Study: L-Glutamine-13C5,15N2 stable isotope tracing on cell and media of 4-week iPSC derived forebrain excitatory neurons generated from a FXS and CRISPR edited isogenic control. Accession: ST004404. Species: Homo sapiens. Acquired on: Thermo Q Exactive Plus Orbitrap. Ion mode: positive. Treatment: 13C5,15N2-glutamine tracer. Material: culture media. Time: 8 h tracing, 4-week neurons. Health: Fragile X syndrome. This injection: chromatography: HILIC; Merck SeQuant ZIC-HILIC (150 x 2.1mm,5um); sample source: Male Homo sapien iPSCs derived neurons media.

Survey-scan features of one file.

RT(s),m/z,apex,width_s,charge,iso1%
333,239.096,6.9e6,30,-,-
333,717.300,1.7e6,24,1,30
333,477.169,1.1e6,28,-,-
333,238.986,1.1e6,20,-,-
333,99.091,1.1e6,27,-,-
333,239.073,1.0e6,18,-,-
335,131.118,2.5e6,92,-,-
336,133.099,1.5e6,37,-,-
337,130.159,4.2e6,7,-,-
337,133.032,3.2e6,8,-,-
339,118.087,5.0e6,18,-,-
339,147.113,1.4e6,54,-,-
340,150.058,1.3e7,9,1,6
340,388.157,1.7e6,16,-,-
340,239.130,1.2e6,7,-,-
342,737.285,5.0e6,20,1,31
342,139.050,2.5e6,7,-,-
342,443.196,1.7e6,13,1,27
342,104.053,1.5e6,14,-,-
342,975.384,1.3e6,41,1,48
344,499.187,7.2e6,14,1,17
344,188.071,6.3e6,17,1,12
344,205.097,5.1e6,16,1,12
344,156.072,2.6e6,14,-,-
344,515.161,1.0e6,28,-,-
346,327.206,1.2e6,17,1,15
347,261.088,1.1e7,14,1,9
347,277.062,4.7e6,13,1,8
347,79.022,1.2e6,54,-,-
349,130.159,1.3e7,19,1,9
350,139.050,3.3e6,14,1,7
350,116.071,2.1e6,10,-,-
352,74.097,6.2e6,26,-,-
352,88.076,4.2e6,17,-,-
352,115.123,1.2e6,56,-,-
356,100.113,1.0e6,12,-,-
362,116.071,2.2e6,13,-,-
363,72.081,3.3e6,23,-,-
368,111.092,1.2e6,9,-,-
369,72.081,7.6e6,6,-,-
369,74.097,6.3e6,25,-,-
369,88.076,4.5e6,20,-,-
371,100.113,1.1e6,13,-,-
372,81.045,1.3e6,25,-,-
373,127.050,6.3e6,25,1,6
373,116.071,3.2e6,10,-,-
375,72.081,1.3e7,9,-,-
376,100.113,1.0e6,16,-,-
379,118.087,3.8e7,16,1,0
379,189.123,5.8e6,22,1,9
379,119.090,2.2e6,16,1,2
381,117.074,1.8e6,6,1,9
381,123.103,1.5e6,13,-,-
382,72.081,1.7e7,6,1,5
382,121.088,5.5e6,6,-,-
387,72.081,1.3e7,9,-,-
387,70.066,3.6e6,7,-,-
389,136.076,1.7e6,6,-,-
391,74.097,7.1e6,12,-,-
394,74.079,1.4e6,10,-,-
394,293.171,1.3e6,16,1,14
394,115.123,1.2e6,12,-,-
395,116.071,1.1e8,13,1,0
395,121.088,1.8e7,17,-,-
395,74.097,8.3e6,12,-,-
395,117.074,7.4e6,17,1,14
395,136.076,5.4e6,6,-,-
395,70.066,5.2e6,13,1,10
395,88.076,4.8e6,14,-,-
395,130.159,2.7e6,25,-,-
395,100.112,1.1e6,12,-,-
397,113.108,4.6e6,88,-,-
397,171.149,3.2e6,122,-,-
397,117.068,2.9e6,17,-,-
397,104.107,2.4e6,9,-,-
397,250.051,2.3e6,23,-,-
397,122.085,1.9e6,17,-,-
397,111.092,1.7e6,9,1,10
397,147.113,1.0e6,33,-,-
398,234.077,4.3e6,33,1,7
400,115.123,1.6e6,42,-,-
400,158.093,1.4e6,16,1,6
400,119.049,1.4e6,10,1,13
401,182.081,2.4e7,13,1,10
401,136.076,6.7e6,12,1,9
401,165.055,5.9e6,17,1,9
401,123.044,2.7e6,17,1,7
401,188.101,1.6e6,17,-,-
401,226.045,1.4e6,19,1,12
401,104.108,1.4e6,16,1,11
401,147.044,1.3e6,17,1,12
404,90.092,4.0e6,14,1,4
405,70.066,2.0e6,9,-,-
405,111.092,1.5e6,7,-,-
408,118.123,3.3e6,7,-,-
408,131.118,1.3e6,12,-,-
414,118.123,5.5e6,12,1,6
414,100.113,1.2e6,17,-,-
415,111.092,1.7e6,9,-,-
417,122.081,1.8e7,13,1,4
418,162.113,8.9e7,16,1,8
418,74.097,8.6e6,14,-,-
418,88.076,5.3e6,62,-,-
418,104.107,2.3e6,17,-,-
418,104.071,2.1e6,20,1,5
418,118.087,1.4e6,19,-,-
418,146.165,1.2e6,26,-,-
421,130.159,2.5e6,12,-,-
423,146.118,3.8e7,16,1,0
423,87.045,3.5e6,16,1,6
423,147.121,3.1e6,14,1,5
423,171.113,2.9e6,43,-,-
424,198.089,2.3e6,13,1,7
428,74.097,6.7e6,10,-,-
428,116.071,2.6e6,7,-,-
428,188.035,2.1e6,10,1,5
430,166.053,1.9e7,12,1,6
431,149.027,2.2e6,12,1,6
433,212.095,2.9e7,29,1,8
433,255.101,6.8e6,10,1,8
433,116.071,2.4e6,13,-,-
433,88.113,2.1e6,12,1,7
433,104.107,1.6e6,9,-,-
433,259.092,1.5e6,12,1,10
434,74.097,7.7e6,10,-,-
436,111.092,1.6e6,36,-,-
437,239.106,2.4e7,6,1,8
437,168.077,1.2e6,12,1,8
441,158.154,1.1e6,22,1,11
444,713.067,2.3e6,12,1,8
444,711.070,1.9e6,12,1,8
444,338.050,1.6e6,10,-,-
444,340.047,1.3e6,10,-,-
444,446.054,1.1e6,12,-,-
444,717.061,1.0e6,10,1,7
444,444.057,1.0e6,12,-,-
449,282.118,4.5e6,12,1,10
449,310.113,1.9e6,11,1,9
449,274.092,1.6e6,12,1,12
450,116.071,3.0e6,14,-,-
452,205.068,1.8e6,7,-,-
453,104.107,2.0e6,7,-,-
453,332.095,1.1e6,11,1,9
454,234.077,6.0e6,13,1,7
454,244.098,2.0e6,13,1,10
454,250.051,1.1e6,16,1,7
456,74.097,5.9e6,11,-,-
456,90.055,1.9e6,6,-,-
456,203.053,1.9e6,14,-,-
459,217.062,7.8e6,10,1,6
459,195.080,3.2e6,9,-,-
459,391.101,2.8e6,13,1,14
459,233.036,1.6e6,10,-,-
459,106.087,1.5e6,7,-,-
460,120.066,7.1e7,11,1,4
460,102.055,1.5e7,10,1,4
460,74.061,1.4e7,13,1,3
460,133.074,4.9e6,6,-,-
460,316.140,3.6e6,19,-,-
462,113.108,3.7e6,34,-,-
462,146.165,1.5e6,64,-,-
463,104.107,9.4e6,13,1,7
463,136.048,9.9e5,16,-,-
464,132.070,2.3e6,17,-,-
467,132.077,9.1e8,10,1,4
467,133.074,9.7e6,16,1,4
469,90.055,1.7e7,13,1,4
469,136.064,1.3e7,4,-,-
469,114.066,7.1e6,23,-,-
469,263.146,2.5e6,13,1,9
470,132.072,6.3e6,16,-,-
470,132.068,2.5e6,13,-,-
470,132.088,2.0e6,16,-,-
470,132.093,1.8e6,9,-,-
470,132.064,1.4e6,9,-,-
470,132.085,1.3e6,17,-,-
470,154.059,9.9e5,16,-,-
471,258.110,2.5e8,21,1,9
471,280.092,3.2e7,21,1,9
471,89.055,1.4e7,4,-,-
471,130.050,7.0e6,4,-,-
471,296.066,4.3e6,18,1,11
471,132.066,1.8e6,16,-,-
471,133.083,1.2e6,7,-,-
473,106.087,1.2e7,11,1,5
473,537.195,2.8e6,10,1,21
473,515.213,2.5e6,11,1,18
473,389.179,2.2e6,14,-,-
474,89.055,5.2e7,4,-,-
474,153.090,1.7e7,6,-,-
474,147.076,1.6e7,6,-,-
474,131.047,6.3e6,6,-,-
474,132.102,1.4e6,155,-,-
474,150.080,1.4e6,7,-,-
474,446.159,1.1e6,26,-,-
476,136.077,5.6e6,11,-,-
476,88.076,5.3e6,30,-,-
476,131.053,3.6e6,6,-,-
476,110.072,3.5e6,13,-,-
476,72.081,2.7e6,34,-,-
476,154.079,1.4e6,17,-,-
477,177.090,2.0e7,7,-,-
477,148.073,2.0e7,7,-,-
477,135.067,1.3e7,7,-,-
477,152.093,5.6e6,9,-,-
479,135.060,7.2e6,9,-,-
479,116.071,2.6e6,7,-,-
479,133.054,1.0e6,9,-,-
480,154.081,2.1e6,11,-,-
480,149.083,1.5e6,10,-,-
480,88.052,1.4e6,10,-,-
480,348.070,1.2e6,17,-,-
481,176.069,1.0e7,21,-,-
481,133.060,5.4e6,11,1,12
481,131.053,5.0e6,9,-,-
481,134.057,2.7e6,13,-,-
481,154.094,2.3e6,23,-,-
481,136.069,1.9e6,23,-,-
481,136.068,1.7e6,23,-,-
481,152.081,1.6e6,23,-,-
481,154.092,1.5e6,23,-,-
481,158.046,1.1e6,18,-,-
483,153.090,2.3e7,18,1,4
483,148.073,2.1e7,16,1,18
483,156.077,1.6e7,21,1,7
483,107.079,6.7e6,21,-,-
483,110.072,4.4e6,26,1,6
483,131.118,3.4e6,7,-,-
483,158.059,1.4e6,18,-,-
484,154.087,3.6e8,23,-,-
484,136.064,2.9e8,14,-,-
484,130.050,3.2e7,23,1,13
484,147.076,2.1e7,10,1,14
484,135.067,1.4e7,16,1,6
484,131.047,1.2e7,20,1,18
484,153.084,9.4e6,16,-,-
484,84.045,7.9e6,16,-,-
484,152.093,6.2e6,16,-,-
484,150.087,3.1e6,23,-,-
484,162.097,2.4e6,45,-,-
484,156.091,2.3e6,23,-,-
484,138.068,1.9e6,14,-,-
484,88.052,1.8e6,13,-,-
484,110.027,1.7e6,18,-,-
486,89.055,8.3e7,7,-,-
486,146.092,4.6e6,16,1,6
486,116.071,2.9e6,7,-,-
486,171.076,2.4e6,21,-,-
486,176.093,1.3e6,21,-,-
486,86.097,1.1e6,36,-,-
487,332.562,1.3e6,16,-,-
487,154.101,1.0e6,21,-,-
488,136.064,3.1e8,9,1,0
488,177.090,2.5e7,16,1,2
488,147.076,2.1e7,9,-,-
488,84.045,8.4e6,26,-,-
488,664.116,6.9e6,21,1,30
488,151.084,4.7e6,23,-,-
488,88.058,3.9e6,23,1,5
488,365.105,3.2e6,16,1,14
488,85.042,2.5e6,24,-,-
488,107.066,1.5e6,21,-,-
490,154.082,2.8e6,13,-,-
491,89.055,7.7e7,16,-,-
491,148.060,3.0e6,7,-,-
491,130.159,2.7e6,21,-,-
493,123.055,3.9e6,41,-,-
494,105.068,1.4e6,7,-,-
496,87.045,4.0e6,6,-,-
497,131.118,9.4e7,13,1,6
497,104.107,5.3e6,6,1,6
497,113.108,4.1e6,23,-,-
497,86.097,1.8e6,6,-,-
498,104.071,1.6e7,7,-,-
498,74.097,9.9e6,54,-,-
498,88.076,5.4e6,66,-,-
498,108.084,3.8e6,10,-,-
498,111.092,2.1e6,77,-,-
498,178.123,1.5e6,11,1,8
500,87.058,1.2e6,9,-,-
501,72.081,2.9e6,20,-,-
501,88.048,1.9e6,16,-,-
501,87.064,1.4e6,9,-,-
501,91.071,1.1e6,17,-,-
501,102.128,1.0e6,14,-,-
503,87.045,7.6e6,9,-,-
503,105.074,4.7e6,10,-,-
503,105.068,4.4e6,10,-,-
503,106.078,4.1e6,11,1,10
503,91.058,2.7e6,9,-,-
503,107.075,1.9e6,16,-,-
503,118.061,1.9e6,6,-,-
503,90.074,1.7e6,9,-,-
503,106.071,1.6e6,16,-,-
503,89.051,1.5e6,16,-,-
504,153.077,9.1e6,10,-,-
504,308.091,8.3e6,20,1,14
504,108.084,6.0e6,6,-,-
504,109.081,3.3e6,10,-,-
504,330.073,1.4e6,23,-,-
504,128.071,1.1e6,20,-,-
506,86.061,5.9e6,16,-,-
506,76.040,1.9e6,9,-,-
506,313.108,1.7e6,14,-,-
506,118.087,1.3e6,94,-,-
506,309.088,9.9e5,21,-,-
507,105.068,4.3e6,7,-,-
507,130.159,1.7e6,24,-,-
507,88.067,1.3e6,16,-,-
508,108.084,5.8e6,8,-,-
508,83.061,1.3e6,14,-,-
510,118.061,9.4e6,8,1,4
510,135.067,4.4e6,7,-,-
510,106.050,4.1e6,14,1,5
510,105.074,3.5e6,6,-,-
510,76.040,2.2e6,10,-,-
510,132.057,1.2e6,16,-,-
511,86.052,2.0e6,20,-,-
511,85.048,1.7e6,20,-,-
511,395.161,1.6e6,31,-,-
511,184.055,1.4e6,14,-,-
511,184.062,1.4e6,24,-,-
513,148.060,2.8e7,18,-,-
513,153.077,1.4e7,11,-,-
513,262.051,1.1e7,30,-,-
513,149.058,8.7e6,20,-,-
513,151.071,8.5e6,18,1,7
513,206.055,7.3e6,33,1,6
513,149.064,7.2e6,18,-,-
513,84.045,6.2e6,10,-,-
513,154.074,5.8e6,18,-,-
513,184.065,4.5e6,13,-,-
513,150.067,3.4e6,18,-,-
513,152.068,3.2e6,20,-,-
513,150.061,2.5e6,18,-,-
513,151.064,1.6e6,16,1,11
513,222.029,1.4e6,34,-,-
514,130.050,9.2e6,8,-,-
514,184.080,3.0e6,23,-,-
514,184.084,2.1e6,21,-,-
514,85.042,1.8e6,13,-,-
514,102.055,1.8e6,23,-,-
515,216.063,4.7e6,16,1,5
515,135.067,4.0e6,17,-,-
515,389.121,2.0e6,25,1,13
517,184.073,8.1e8,21,1,5
517,427.106,3.1e6,23,-,-
517,176.055,1.3e6,17,-,-
518,367.139,8.1e7,18,1,10
518,86.097,3.2e6,21,1,7
518,125.000,3.2e6,20,-,-
518,185.071,2.7e6,21,-,-
518,98.985,1.3e6,21,-,-
520,162.076,3.6e6,13,1,7
520,134.045,2.0e6,18,-,-
520,550.206,1.7e6,11,-,-
521,144.066,1.4e6,14,-,-
522,116.071,2.9e6,23,-,-
527,399.144,3.4e6,27,1,18
527,113.108,3.3e6,18,-,-
530,171.149,3.5e6,94,-,-
532,74.097,8.0e6,28,-,-
532,114.067,1.8e6,19,-,-
538,86.097,1.9e6,30,-,-
538,130.159,1.5e6,9,-,-
538,489.115,1.1e6,17,1,30
540,212.043,1.0e7,14,1,5
540,110.072,1.9e6,14,-,-
540,132.077,1.7e6,16,-,-
541,116.071,2.4e6,6,-,-
543,114.067,3.8e6,19,1,5
544,156.077,7.1e6,20,-,-
544,110.072,2.1e6,9,-,-
548,74.097,1.0e7,20,-,-
548,130.159,1.8e6,12,-,-
550,171.149,3.4e6,22,-,-
553,142.026,7.8e6,9,-,-
554,111.092,2.1e6,16,-,-
557,142.027,9.7e6,10,1,2
557,283.045,1.1e6,14,-,-
558,74.097,1.1e7,12,-,-
558,130.159,1.8e6,6,-,-
564,74.097,1.3e7,4,-,-
564,276.196,1.1e6,463,-,-
566,104.107,6.4e6,7,-,-
566,114.092,1.3e6,56,-,-
567,74.097,1.2e7,6,-,-
569,111.092,2.1e6,13,-,-
570,74.097,1.3e7,30,-,-
571,104.107,3.3e7,6,-,-
571,114.092,3.4e6,6,-,-
576,171.149,3.5e6,23,-,-
577,88.076,5.1e6,20,-,-
579,104.107,6.3e7,10,1,5
579,131.118,1.1e7,17,1,7
580,114.092,5.2e6,12,1,8
584,111.092,2.1e6,33,-,-
586,90.092,2.1e6,27,1,6
589,171.149,3.3e6,7,-,-
590,74.097,8.1e6,16,-,-
